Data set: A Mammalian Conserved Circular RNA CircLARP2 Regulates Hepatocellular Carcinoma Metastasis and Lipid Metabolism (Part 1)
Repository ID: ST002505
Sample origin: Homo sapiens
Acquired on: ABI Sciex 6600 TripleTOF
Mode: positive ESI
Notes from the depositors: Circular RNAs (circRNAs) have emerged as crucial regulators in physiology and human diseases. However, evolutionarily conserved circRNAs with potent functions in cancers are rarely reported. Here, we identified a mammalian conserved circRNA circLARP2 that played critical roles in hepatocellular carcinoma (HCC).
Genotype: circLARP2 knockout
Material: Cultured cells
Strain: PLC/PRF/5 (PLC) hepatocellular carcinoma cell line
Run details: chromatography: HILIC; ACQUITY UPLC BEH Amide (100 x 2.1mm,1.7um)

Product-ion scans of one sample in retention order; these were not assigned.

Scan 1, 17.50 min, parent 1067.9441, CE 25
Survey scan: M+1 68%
{"mz": [184.073, 86.097, 125.000, 783.672],
 "I": [10000, 388, 228, 153]}

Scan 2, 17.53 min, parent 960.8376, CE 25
{"mz": [102.128, 677.551, 85.101, 703.560, 81.070],
 "I": [10000, 275, 182, 126, 103]}

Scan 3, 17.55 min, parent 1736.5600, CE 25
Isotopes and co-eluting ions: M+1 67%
{"mz": [577.517, 603.533, 578.521, 604.537, 265.252, 551.502, 95.084, 109.101, 81.069, 83.085, 97.100, 552.505, 239.237, 549.487, 605.549, 135.117, 575.502, 121.101, 247.242, 339.289, 123.117, 631.563, 111.115, 606.551, 266.255, 149.132, 550.489, 137.132, 576.505, 85.100, 632.565, 313.273],
 "I": [10000, 7832, 4949, 4258, 950, 784, 672, 474, 427, 402, 392, 385, 371, 363, 309, 297, 284, 254, 254, 235, 232, 200, 197, 185, 172, 168, 164, 158, 147, 144, 140, 121]}

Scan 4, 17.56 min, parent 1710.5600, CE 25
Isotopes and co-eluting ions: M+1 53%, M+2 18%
{"mz": [577.517, 578.521, 603.533, 551.502, 604.537, 552.506, 265.252, 95.086, 549.487, 239.236, 605.549, 81.070, 83.086, 109.101, 97.101, 606.553, 550.488, 123.117, 247.241, 135.117, 121.101, 575.500, 85.101, 111.117, 579.532, 313.272, 339.288, 137.132, 266.255, 523.469],
 "I": [10000, 5171, 3618, 2620, 2032, 1177, 535, 526, 417, 393, 352, 349, 341, 331, 273, 224, 198, 196, 171, 170, 164, 153, 153, 144, 130, 129, 118, 112, 109, 108]}

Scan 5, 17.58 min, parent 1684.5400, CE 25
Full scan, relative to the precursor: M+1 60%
{"mz": [577.517, 551.502, 578.521, 552.505, 603.534, 604.537, 95.086, 239.237, 549.487, 109.101, 265.252, 83.086, 81.070, 605.549, 97.101, 579.533, 523.471, 85.101, 123.117, 550.490, 606.550, 111.117, 580.536, 135.117, 121.101, 313.273, 524.474, 137.132, 247.241, 240.240, 151.148],
 "I": [10000, 6006, 5493, 2944, 1372, 862, 688, 672, 543, 490, 485, 482, 415, 361, 352, 317, 299, 279, 274, 249, 231, 183, 180, 177, 166, 161, 156, 145, 129, 115, 102]}

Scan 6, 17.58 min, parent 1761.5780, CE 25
{"mz": [603.533, 577.517, 265.252, 575.502, 95.086, 81.070, 109.101, 631.564, 83.086, 135.117, 97.101, 121.101, 339.289, 629.550, 247.241, 605.550, 111.117, 123.117, 549.487, 149.132, 239.236],
 "I": [10000, 4409, 706, 383, 372, 282, 266, 259, 253, 241, 218, 216, 213, 201, 187, 184, 143, 137, 132, 128, 101]}

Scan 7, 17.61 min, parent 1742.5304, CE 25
{"mz": [882.758, 883.761, 881.755, 908.774, 909.777, 907.770, 856.742, 855.738, 857.745, 599.499, 600.503, 625.515, 626.519, 578.523, 577.519, 603.533, 604.537, 627.521, 601.505, 579.530, 605.544, 95.086, 265.252, 109.101],
 "I": [10000, 5225, 5210, 3892, 2130, 1920, 1837, 1072, 828, 775, 721, 719, 702, 487, 466, 440, 358, 254, 206, 157, 147, 119, 116, 104]}

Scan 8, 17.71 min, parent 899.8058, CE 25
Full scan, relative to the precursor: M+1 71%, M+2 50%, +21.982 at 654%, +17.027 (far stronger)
{"mz": [899.797, 617.549, 603.534, 95.086, 81.070, 97.101, 83.086, 109.101, 135.117, 339.289, 121.101, 265.251, 589.518, 543.513, 881.793, 111.117, 631.563, 123.117, 149.132, 85.102, 353.305, 279.267, 247.242, 107.086, 137.132, 643.565, 93.070, 151.148, 163.148, 529.497, 125.132, 165.164, 577.515, 261.257, 79.055, 645.579],
 "I": [10000, 7314, 3325, 2400, 2006, 1779, 1774, 1626, 1420, 1393, 1362, 1344, 1009, 955, 844, 841, 832, 831, 773, 656, 599, 522, 521, 486, 479, 446, 446, 369, 366, 350, 299, 293, 253, 252, 245, 210]}

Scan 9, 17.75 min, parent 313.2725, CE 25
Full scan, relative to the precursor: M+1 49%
{"mz": [313.273, 95.086, 85.102, 109.101, 83.086, 81.070, 271.226, 257.248, 97.101, 123.117, 239.237, 137.132, 121.101, 111.117, 217.195, 201.164, 135.117, 159.117, 187.148, 295.244, 235.205, 173.132, 151.148, 103.076, 133.101, 107.086, 125.132, 145.101, 89.060, 119.085, 161.132, 149.132, 147.117, 225.220, 229.194, 253.215],
 "I": [10000, 1075, 902, 676, 624, 596, 560, 514, 469, 393, 324, 241, 204, 173, 173, 162, 143, 131, 128, 112, 111, 106, 106, 105, 104, 101, 98, 98, 93, 93, 92, 89, 87, 83, 76, 76]}

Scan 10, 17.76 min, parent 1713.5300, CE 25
{"mz": [895.771, 896.773, 840.748, 839.744, 922.790, 921.784, 865.762, 866.764, 813.728, 869.755, 814.735, 870.761, 591.531, 613.514, 592.534, 95.086, 948.808, 301.787, 618.551, 614.522, 891.768, 947.779, 603.522, 577.514, 1288.977, 774.198, 408.373, 186.042, 1513.216, 286.858, 626.517, 254.169, 235.281, 106.880],
 "I": [10000, 9614, 8193, 7930, 5259, 5063, 4004, 3423, 1909, 1855, 1720, 1671, 771, 698, 539, 439, 406, 399, 363, 355, 345, 327, 309, 302, 292, 277, 262, 261, 255, 253, 245, 242, 222, 216]}

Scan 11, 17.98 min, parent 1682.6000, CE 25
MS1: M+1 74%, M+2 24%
{"mz": [563.539, 564.542, 589.554, 590.558, 537.523, 577.518, 85.102, 97.101, 538.527, 578.522, 83.086, 111.117, 95.086, 603.534, 591.569, 81.070, 604.538, 109.101, 99.117, 592.575, 307.299, 125.132, 123.117, 551.501, 265.253, 113.133, 565.553, 135.117, 239.237, 121.101, 137.132, 289.290, 552.506, 225.257, 149.132, 127.148],
 "I": [10000, 5186, 4265, 2368, 2324, 2070, 1708, 1289, 1172, 1073, 1065, 764, 569, 536, 528, 433, 386, 370, 349, 293, 290, 277, 265, 226, 213, 190, 176, 156, 145, 145, 137, 137, 133, 132, 131, 126]}

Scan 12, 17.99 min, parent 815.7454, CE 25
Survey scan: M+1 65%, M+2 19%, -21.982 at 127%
{"mz": [815.743, 184.073, 537.522, 559.505, 85.102],
 "I": [10000, 345, 236, 131, 122]}

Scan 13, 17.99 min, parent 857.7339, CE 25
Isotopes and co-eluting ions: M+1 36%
{"mz": [857.746, 85.101, 601.520, 184.073, 579.537, 95.085, 213.922, 816.750, 109.101, 573.480, 537.525, 81.070, 303.267, 111.117, 301.813, 97.101, 758.885, 83.085, 82.011, 231.137, 557.327, 219.207, 215.031],
 "I": [10000, 409, 398, 381, 307, 304, 271, 243, 226, 223, 215, 209, 171, 153, 147, 143, 141, 133, 133, 125, 120, 114, 112]}

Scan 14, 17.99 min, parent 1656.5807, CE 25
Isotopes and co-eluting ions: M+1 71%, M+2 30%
{"mz": [563.539, 564.542, 537.523, 538.527, 85.102, 577.518, 578.521, 589.554, 551.502, 97.101, 590.560, 83.086, 99.117, 111.117, 565.555, 113.132, 591.572, 95.086, 109.101, 552.508, 81.070, 603.528, 281.284, 127.148, 141.163, 566.559, 239.236, 225.257, 155.179, 592.574, 125.132, 86.105, 307.298, 123.117, 549.487, 169.195],
 "I": [10000, 5483, 5352, 2739, 2273, 1941, 1095, 964, 648, 636, 593, 580, 536, 468, 417, 417, 349, 308, 275, 262, 241, 197, 194, 188, 180, 175, 173, 163, 160, 153, 145, 139, 136, 130, 127, 126]}

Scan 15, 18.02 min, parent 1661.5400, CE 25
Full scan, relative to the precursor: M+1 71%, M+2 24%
{"mz": [841.760, 842.763, 868.779, 867.776, 815.745, 816.748, 537.524, 85.102],
 "I": [10000, 9780, 2854, 2795, 1086, 1017, 135, 129]}

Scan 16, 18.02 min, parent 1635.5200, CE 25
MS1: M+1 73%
{"mz": [842.764, 841.760, 815.745, 816.748, 537.523, 559.505, 85.101],
 "I": [10000, 9536, 5513, 5508, 216, 137, 122]}

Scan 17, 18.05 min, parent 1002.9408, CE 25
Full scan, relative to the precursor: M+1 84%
{"mz": [88.112, 102.128, 88.076],
 "I": [10000, 303, 194]}

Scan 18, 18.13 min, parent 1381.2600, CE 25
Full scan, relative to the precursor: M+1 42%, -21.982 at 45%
{"mz": [701.619, 702.623, 333.276, 334.279, 728.637, 727.636, 369.351, 370.355, 359.289, 371.359],
 "I": [10000, 9990, 2957, 843, 481, 455, 325, 209, 134, 107]}

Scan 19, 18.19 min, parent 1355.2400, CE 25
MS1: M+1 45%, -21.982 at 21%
{"mz": [702.623, 701.620, 333.276, 675.604, 676.608, 334.279, 307.262, 369.351, 301.809, 370.355],
 "I": [10000, 9326, 2683, 899, 881, 698, 285, 260, 160, 128]}

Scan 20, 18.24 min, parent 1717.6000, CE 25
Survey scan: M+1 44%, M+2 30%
{"mz": [870.794, 869.791, 896.811, 895.807, 843.775, 844.779, 565.555, 566.559, 85.102],
 "I": [10000, 9629, 2346, 2202, 845, 767, 233, 180, 146]}

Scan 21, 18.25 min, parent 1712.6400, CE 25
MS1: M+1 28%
{"mz": [591.570, 565.554, 592.573, 85.102, 566.557, 577.516, 537.524, 578.520, 563.538, 538.523, 617.584, 605.552, 99.117, 564.542, 618.588, 97.101, 113.132, 606.550, 127.148, 95.086, 619.601, 111.116, 83.086, 141.163, 551.503, 213.734, 593.583, 155.179, 213.711, 109.101, 81.070, 992.868, 579.533, 631.563, 123.116, 301.808],
 "I": [10000, 5933, 5327, 2864, 2847, 1924, 1763, 956, 933, 815, 724, 674, 638, 613, 554, 476, 471, 369, 353, 336, 291, 289, 283, 274, 256, 239, 234, 219, 195, 184, 179, 179, 169, 160, 159, 156]}

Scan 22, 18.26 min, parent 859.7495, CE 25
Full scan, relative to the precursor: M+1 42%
{"mz": [577.521, 184.074, 603.539, 83.086, 95.086, 97.102, 109.102, 81.070, 111.117, 79.036, 676.154],
 "I": [10000, 8244, 6701, 6120, 5121, 4706, 4134, 3926, 3431, 3100, 2709]}

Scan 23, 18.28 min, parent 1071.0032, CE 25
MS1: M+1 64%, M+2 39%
{"mz": [102.128, 940.833, 85.102],
 "I": [10000, 173, 122]}

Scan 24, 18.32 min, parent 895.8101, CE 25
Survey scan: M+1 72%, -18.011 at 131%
{"mz": [895.806, 85.102, 622.576, 565.556],
 "I": [10000, 113, 87, 54]}

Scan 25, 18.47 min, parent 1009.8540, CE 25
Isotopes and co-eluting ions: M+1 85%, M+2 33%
{"mz": [1009.854, 941.844, 85.101, 109.101, 924.836, 121.101, 97.101, 991.912, 81.070, 88.112, 123.116, 95.086, 184.074, 301.855, 243.027, 641.547, 245.786],
 "I": [10000, 122, 114, 91, 81, 67, 65, 62, 60, 59, 56, 55, 54, 53, 52, 52, 50]}

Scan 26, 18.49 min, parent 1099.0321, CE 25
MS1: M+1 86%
{"mz": [102.128, 968.870, 994.882, 85.102],
 "I": [10000, 763, 169, 131]}

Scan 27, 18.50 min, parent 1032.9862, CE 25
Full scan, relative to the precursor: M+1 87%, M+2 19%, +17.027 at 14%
{"mz": [88.112, 102.128, 749.639, 88.076, 650.648],
 "I": [10000, 147, 145, 129, 101]}

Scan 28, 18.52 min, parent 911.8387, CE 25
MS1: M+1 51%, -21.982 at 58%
{"mz": [911.837, 85.102],
 "I": [10000, 123]}

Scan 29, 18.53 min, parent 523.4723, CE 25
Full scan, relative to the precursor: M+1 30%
{"mz": [523.468, 95.086, 85.102, 109.101, 81.070, 211.205, 123.117, 83.086, 239.236, 97.101, 111.117, 137.132, 99.117, 151.148, 125.132, 184.072, 127.148, 113.132, 165.163, 193.194, 229.215, 183.173, 221.225, 85.065, 271.261],
 "I": [10000, 2169, 1796, 1420, 1245, 1040, 851, 835, 807, 764, 556, 474, 186, 170, 159, 119, 95, 93, 92, 84, 83, 76, 75, 67, 51]}

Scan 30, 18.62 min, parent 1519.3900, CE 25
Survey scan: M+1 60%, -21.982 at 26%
{"mz": [784.701, 783.697, 758.685, 757.682, 415.354, 389.339, 416.357, 369.350, 390.340, 370.354, 301.857, 785.698],
 "I": [10000, 9429, 3413, 3394, 2268, 917, 885, 275, 253, 188, 113, 107]}

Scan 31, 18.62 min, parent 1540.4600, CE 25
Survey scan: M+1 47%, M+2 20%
{"mz": [369.351, 370.354, 161.132, 147.117, 135.117, 243.211, 175.147, 189.164, 149.132, 203.180, 215.178, 233.226, 95.086, 111.117, 109.101, 259.241, 121.101, 257.226, 229.195, 165.163, 287.272, 247.241, 125.132, 217.194, 163.148, 273.258, 81.070, 123.117, 367.338, 179.179, 151.147, 219.210, 97.101, 205.194, 83.086, 162.136],
 "I": [10000, 3660, 924, 881, 721, 529, 498, 392, 375, 354, 348, 332, 312, 310, 299, 268, 243, 224, 224, 222, 222, 218, 190, 188, 185, 183, 179, 169, 164, 159, 158, 153, 152, 152, 150, 140]}

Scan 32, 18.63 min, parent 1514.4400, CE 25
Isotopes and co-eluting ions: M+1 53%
{"mz": [369.351, 370.354, 161.132, 147.117, 135.117, 243.211, 149.132, 175.148, 189.164, 203.180, 259.242, 215.179, 109.101, 233.226, 287.272, 95.086, 257.226, 81.070, 229.194, 121.101, 247.241, 179.179, 219.210, 111.117, 97.101, 205.195, 163.148, 273.257, 123.117, 217.195, 201.163, 165.163, 151.148, 148.120, 83.086, 367.336],
 "I": [10000, 3547, 910, 823, 671, 538, 385, 352, 322, 309, 309, 292, 285, 272, 272, 271, 247, 243, 229, 226, 224, 210, 203, 187, 172, 171, 170, 169, 166, 154, 144, 131, 131, 126, 125, 120]}

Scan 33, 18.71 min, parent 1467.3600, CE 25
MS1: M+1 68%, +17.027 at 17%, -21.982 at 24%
{"mz": [758.685, 757.682, 389.338, 732.671, 731.668, 390.341, 363.320, 369.352, 274.969, 301.852],
 "I": [10000, 9429, 2625, 1118, 1097, 782, 340, 245, 177, 142]}

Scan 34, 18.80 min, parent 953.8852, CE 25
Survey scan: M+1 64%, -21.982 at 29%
{"mz": [953.884, 85.102],
 "I": [10000, 86]}

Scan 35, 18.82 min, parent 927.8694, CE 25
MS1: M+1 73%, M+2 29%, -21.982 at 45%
{"mz": [927.868, 85.102, 537.524, 559.504, 649.647],
 "I": [10000, 118, 103, 67, 65]}

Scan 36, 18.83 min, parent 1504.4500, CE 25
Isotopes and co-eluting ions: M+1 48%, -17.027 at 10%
{"mz": [369.351, 370.354, 161.132, 147.116, 135.116, 175.148, 149.132, 243.210, 213.635, 109.101, 95.086, 287.273, 189.163, 259.242, 81.070, 233.225, 1009.894, 203.180, 247.242, 97.101, 83.086, 215.179, 125.132, 165.163, 121.101, 217.193, 151.147, 179.179, 163.148, 219.210, 257.225, 603.534, 111.117, 273.258, 229.195, 213.614],
 "I": [10000, 3579, 812, 800, 772, 519, 501, 468, 356, 340, 333, 302, 298, 287, 259, 256, 254, 254, 245, 243, 243, 240, 202, 200, 197, 185, 179, 174, 169, 168, 166, 160, 156, 152, 140, 135]}

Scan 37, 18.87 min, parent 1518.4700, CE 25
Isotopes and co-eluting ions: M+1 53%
{"mz": [369.351, 370.354, 161.132, 147.116, 135.117, 243.210, 175.148, 233.226, 109.101, 149.132, 215.179, 287.272, 203.179, 189.163, 257.226, 95.086, 121.101, 81.070, 259.241, 111.117, 229.194, 123.117, 219.210, 179.179, 217.194, 247.242, 273.257, 97.101, 165.163, 163.148, 133.101, 125.132, 205.194, 83.086, 137.132, 201.164],
 "I": [10000, 3611, 975, 881, 734, 541, 464, 382, 369, 365, 352, 327, 326, 315, 303, 292, 247, 247, 242, 225, 219, 217, 212, 211, 201, 197, 189, 184, 178, 162, 153, 152, 148, 137, 131, 128]}

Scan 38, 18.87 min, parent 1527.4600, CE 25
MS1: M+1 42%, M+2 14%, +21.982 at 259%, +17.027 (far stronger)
{"mz": [369.351, 370.354, 147.116, 161.132, 135.117, 149.133, 175.148, 243.210, 81.070, 95.086, 189.164, 203.179, 109.101, 233.227, 287.273, 121.101, 97.101, 215.179, 788.720, 229.194, 247.242, 111.117, 257.225, 259.242, 123.117, 219.210, 179.179, 83.086, 137.132, 787.714, 273.258, 217.194, 165.163, 215.300, 205.194, 133.101],
 "I": [10000, 3340, 1599, 1550, 1132, 786, 762, 747, 725, 717, 663, 620, 616, 551, 526, 449, 420, 420, 389, 388, 386, 378, 358, 351, 345, 332, 318, 314, 299, 274, 271, 250, 244, 239, 237, 236]}

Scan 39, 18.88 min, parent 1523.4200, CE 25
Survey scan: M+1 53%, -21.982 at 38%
{"mz": [786.716, 785.712, 417.369, 759.697, 760.700, 418.372, 391.353, 369.350, 370.354],
 "I": [10000, 9375, 2361, 1165, 1115, 842, 312, 304, 125]}

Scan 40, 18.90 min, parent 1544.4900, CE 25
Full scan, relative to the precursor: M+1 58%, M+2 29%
{"mz": [369.351, 370.354, 161.132, 147.117, 135.117, 175.148, 243.210, 95.086, 149.132, 109.101, 203.179, 233.226, 287.273, 215.179, 189.163, 81.070, 121.101, 259.241, 111.117, 123.116, 179.179, 257.226, 165.163, 229.195, 97.101, 273.257, 247.241, 219.210, 217.194, 83.086, 151.148, 193.195, 205.194, 133.101, 137.132, 162.136],
 "I": [10000, 3611, 996, 904, 751, 537, 507, 414, 392, 356, 350, 321, 311, 278, 263, 260, 256, 237, 228, 224, 215, 212, 199, 195, 188, 188, 188, 181, 175, 173, 150, 145, 142, 128, 126, 123]}
